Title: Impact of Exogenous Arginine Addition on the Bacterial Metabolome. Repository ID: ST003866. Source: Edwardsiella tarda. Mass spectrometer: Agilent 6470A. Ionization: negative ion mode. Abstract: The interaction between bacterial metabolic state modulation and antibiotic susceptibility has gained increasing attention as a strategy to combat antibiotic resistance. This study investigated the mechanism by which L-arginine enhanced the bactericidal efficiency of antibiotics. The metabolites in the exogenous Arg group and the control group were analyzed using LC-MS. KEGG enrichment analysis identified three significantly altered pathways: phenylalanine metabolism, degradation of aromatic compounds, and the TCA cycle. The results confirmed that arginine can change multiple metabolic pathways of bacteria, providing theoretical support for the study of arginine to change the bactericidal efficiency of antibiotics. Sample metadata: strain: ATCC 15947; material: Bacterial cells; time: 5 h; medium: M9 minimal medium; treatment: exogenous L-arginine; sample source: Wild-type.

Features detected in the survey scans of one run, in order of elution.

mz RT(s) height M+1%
828.521 332 8.2e5 -
132.044 332 7.2e5 -
901.431 332 7.0e5 -
465.234 332 5.4e5 -
327.121 332 5.3e5 -
682.377 332 5.1e5 -
374.222 332 5.0e5 -
397.245 332 4.9e5 -
305.117 332 4.6e5 -
277.122 333 1.9e6 -
828.441 333 1.3e6 40
429.235 333 1.1e6 -
319.133 333 9.5e5 -
359.125 333 9.4e5 -
564.304 333 8.7e5 -
365.138 333 6.7e5 -
862.397 333 6.1e5 -
989.462 333 5.7e5 -
513.304 333 5.0e5 -
706.863 333 4.7e5 -
804.413 333 4.6e5 -
241.119 333 2.3e6 -
401.240 333 2.0e6 19
331.141 333 1.6e6 -
328.224 333 1.6e6 -
143.070 333 1.4e6 -
272.980 333 1.2e6 -
287.151 333 1.0e6 -
558.255 333 1.0e6 55
1060.497 333 8.9e5 -
378.167 333 8.9e5 -
868.440 333 7.6e5 88
414.119 333 6.6e5 -
205.071 333 5.9e5 -
691.354 333 5.6e5 -
201.017 333 4.4e5 -
371.230 334 2.8e6 19
614.352 334 2.1e6 27
147.044 334 1.6e6 -
435.188 334 1.5e6 -
